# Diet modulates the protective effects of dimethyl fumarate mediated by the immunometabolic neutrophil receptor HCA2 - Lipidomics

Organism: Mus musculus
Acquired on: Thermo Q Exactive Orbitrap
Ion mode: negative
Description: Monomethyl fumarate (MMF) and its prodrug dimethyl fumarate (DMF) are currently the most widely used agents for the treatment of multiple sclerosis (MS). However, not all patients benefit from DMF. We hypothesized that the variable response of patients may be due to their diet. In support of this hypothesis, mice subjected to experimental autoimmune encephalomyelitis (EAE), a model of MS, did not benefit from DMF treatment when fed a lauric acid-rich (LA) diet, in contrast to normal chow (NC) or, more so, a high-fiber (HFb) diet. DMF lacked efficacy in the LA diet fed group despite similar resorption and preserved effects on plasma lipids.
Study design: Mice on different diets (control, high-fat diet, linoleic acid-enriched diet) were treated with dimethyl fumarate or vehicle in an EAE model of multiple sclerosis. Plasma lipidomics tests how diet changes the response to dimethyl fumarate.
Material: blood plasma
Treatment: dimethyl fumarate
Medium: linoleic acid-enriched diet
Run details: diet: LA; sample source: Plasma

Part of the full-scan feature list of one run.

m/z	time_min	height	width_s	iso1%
277.217	2.32	1.7e5	9	-
311.222	2.32	1.5e5	11	-
687.276	2.32	1.3e5	11	-
339.199	2.32	1.0e5	12	-
716.262	2.32	9.6e4	14	-
1005.615	2.36	7.3e5	11	-
353.200	2.36	7.2e5	11	-
421.226	2.36	4.3e5	10	-
606.302	2.41	7.2e5	11	-
680.318	2.41	4.9e5	11	-
1079.631	2.41	4.8e5	11	-
429.300	2.41	3.0e5	11	-
327.232	2.46	7.7e5	13	-
253.217	2.46	3.4e5	11	-
450.262	2.54	8.5e5	13	-
602.346	2.54	8.3e5	12	-
293.177	2.66	9.2e5	17	-
554.301	2.69	7.9e5	8	-
863.328	2.69	6.4e5	22	-
1219.635	2.76	7.5e5	7	-
1071.660	2.78	3.8e5	7	-
315.041	2.85	3.8e5	17	-
1153.663	2.94	8.4e5	21	-
329.248	2.94	7.6e5	10	-
658.333	2.94	7.3e5	12	-
1171.636	2.94	6.5e5	12	-
1177.665	2.94	6.2e5	12	75
1631.017	2.94	6.1e5	17	-
634.371	2.94	5.9e5	15	-
682.333	2.94	3.0e5	10	-
339.199	2.98	9.3e5	17	-
604.360	2.98	3.5e5	12	-
584.298	3.04	9.9e5	12	-
530.303	3.13	9.8e5	9	-
516.331	3.16	8.0e5	13	-
509.287	3.16	5.0e5	13	-
1607.022	3.20	7.5e5	20	-
288.292	3.24	7.6e5	15	-
1520.985	3.35	6.4e5	9	-
1746.018	3.35	4.8e5	9	-
484.330	3.38	4.4e5	6	-
702.320	3.41	4.4e5	12	-
378.241	3.41	3.4e5	27	-
2014.218	3.41	2.8e5	13	-
524.335	3.46	5.9e5	11	-
1970.197	3.46	4.3e5	10	100
1926.170	3.46	4.2e5	11	94
1114.712	3.46	4.0e5	10	-
1882.141	3.46	3.9e5	16	101
1181.697	3.46	2.5e5	8	-
770.307	3.46	2.0e5	8	-
653.405	3.50	7.0e5	11	54
1838.118	3.50	5.0e5	19	86
1794.092	3.50	4.9e5	16	84
307.264	3.50	4.4e5	16	20
464.314	3.50	4.0e5	11	-
660.349	3.50	3.2e5	11	31
1752.071	3.50	2.8e5	16	-
701.426	3.50	2.7e5	8	-
1750.069	3.55	4.1e5	20	-
344.997	3.55	1.9e5	26	-
642.378	3.55	8.6e4	11	-
606.377	3.55	6.6e4	11	-
1706.043	3.59	3.6e5	20	93
1662.016	3.59	3.2e5	17	108
341.999	3.59	1.4e5	30	-
594.339	3.59	1.2e5	11	-
513.306	3.59	6.6e4	20	-
550.351	3.59	6.3e4	11	-
436.283	3.64	8.9e5	11	23
658.173	3.64	2.3e5	21	35
494.288	3.64	2.2e5	12	-
1573.965	3.64	2.2e5	17	74
1617.990	3.64	2.2e5	17	93
622.334	3.64	2.1e5	11	-
463.291	3.64	1.9e5	17	24
1529.938	3.64	1.3e5	14	68
568.177	3.64	1.2e5	18	41
540.161	3.64	9.3e4	18	-
676.162	3.64	8.5e4	24	-
690.321	3.64	7.3e4	14	-
505.313	3.64	6.8e4	24	-
526.181	3.64	6.4e4	18	-
630.156	3.64	4.9e4	12	-
1161.524	3.64	4.9e4	11	-
1229.330	3.68	9.0e5	16	82
682.149	3.68	4.1e5	16	54
674.184	3.68	3.2e5	16	41
674.219	3.68	2.7e5	18	40
1289.388	3.68	1.4e5	16	110
1485.913	3.68	1.1e5	12	-
600.167	3.68	8.3e4	16	36
1245.323	3.68	8.0e4	16	90
636.144	3.68	7.8e4	16	-
959.164	3.68	6.8e4	21	-
541.166	3.68	6.5e4	17	-
672.121	3.68	6.4e4	12	-
632.172	3.68	6.2e4	17	-
615.168	3.68	5.6e4	14	-
732.132	3.68	5.3e4	12	-
650.139	3.68	5.0e4	14	-
580.362	3.74	8.3e5	13	32
520.340	3.74	5.8e5	13	31
667.308	3.74	3.5e5	8	-
462.299	3.74	3.4e5	13	-
750.137	3.74	2.7e5	16	48
269.248	3.74	2.0e5	18	22
438.299	3.74	1.3e5	11	-
466.294	3.74	1.3e5	14	-
1227.334	3.74	1.2e5	18	86
453.262	3.74	9.6e4	12	-
981.146	3.74	8.4e4	14	-
818.125	3.74	8.2e4	12	-
696.451	3.79	5.8e5	13	40
557.108	3.79	5.5e5	13	-
485.069	3.79	5.3e5	7	-
271.227	3.79	2.2e5	18	-
479.278	3.79	1.1e5	14	35
586.166	3.79	8.4e4	25	-
524.299	3.79	7.2e4	14	-
585.159	3.79	7.0e4	18	-
520.305	3.79	6.3e4	14	-
677.166	3.79	3.8e4	16	-
631.163	3.79	3.7e4	18	-
680.056	3.82	9.6e5	10	-
681.057	3.82	7.0e5	10	-
489.306	3.82	4.6e5	14	22
489.278	3.82	2.4e5	11	-
390.268	3.82	1.9e5	10	-
618.377	3.85	7.8e5	11	27
558.356	3.85	5.0e5	13	33
1137.525	3.85	4.2e5	20	65
295.264	3.85	3.4e5	13	23
694.430	3.85	3.3e5	10	32
533.332	3.85	3.0e5	11	-
297.243	3.85	1.9e5	14	-
424.285	3.85	1.8e5	8	-
439.285	3.85	1.8e5	11	-
634.409	3.85	1.7e5	8	-
1205.512	3.85	1.4e5	8	-
347.222	3.85	1.4e5	8	-
323.259	3.85	1.2e5	13	-
253.254	3.85	9.6e4	8	-
380.257	3.85	9.2e4	25	-
321.241	3.85	8.2e4	8	-
443.301	3.85	6.8e4	10	-
699.078	3.85	6.7e4	16	-
497.167	3.85	4.6e4	22	-
417.300	3.85	4.2e4	14	-
1363.673	3.90	3.0e5	10	88
293.175	3.90	2.8e5	24	-
299.258	3.90	1.7e5	8	-
1217.669	3.90	1.7e5	8	-
1459.709	3.90	1.1e5	8	-
378.153	3.90	6.2e4	25	-
326.187	3.90	4.5e4	20	-
1295.686	3.92	8.1e5	23	-
772.324	3.92	4.2e5	10	41
339.200	3.92	1.3e5	49	-
1244.683	3.92	1.2e5	8	-
644.393	3.92	1.1e5	10	-
1229.703	3.96	5.4e5	22	-
1819.048	3.96	4.9e5	20	-
1149.684	3.96	3.9e5	15	-
361.163	3.96	2.9e5	23	-
2729.779	3.99	8.4e5	10	158
558.332	3.99	6.6e5	15	31
2798.768	3.99	6.5e5	8	75
1105.741	3.99	6.5e5	8	44
1390.721	3.99	5.2e5	12	74
2342.400	3.99	4.2e5	12	98
1915.080	3.99	4.1e5	8	-
867.359	3.99	3.3e5	22	-
1089.708	3.99	2.7e5	18	-
585.351	3.99	2.6e5	18	-
568.000	3.99	2.4e5	15	-
1606.059	3.99	2.3e5	11	-
1700.061	3.99	2.2e5	13	-
1728.105	3.99	2.1e5	12	-
1821.057	3.99	2.1e5	18	-
1632.077	3.99	1.7e5	11	-
608.264	4.03	8.1e5	8	-
1191.646	4.03	6.1e5	12	-
714.292	4.03	4.5e5	20	-
1135.749	4.03	4.3e5	12	66
509.289	4.03	4.2e5	10	-
1108.715	4.03	2.4e5	14	-
568.721	4.03	2.3e5	20	-
1673.047	4.03	2.0e5	11	143
303.232	4.06	8.8e5	8	-
1061.678	4.06	8.1e5	10	50
1185.728	4.06	6.4e5	14	36
1081.696	4.06	5.5e5	12	72
309.279	4.06	5.1e5	12	-
2165.458	4.06	3.9e5	10	-
1709.089	4.06	3.8e5	12	94
849.514	4.06	3.5e5	14	-
816.540	4.06	2.2e5	12	-
1458.707	4.06	2.2e5	20	-
1176.701	4.06	1.6e5	20	-
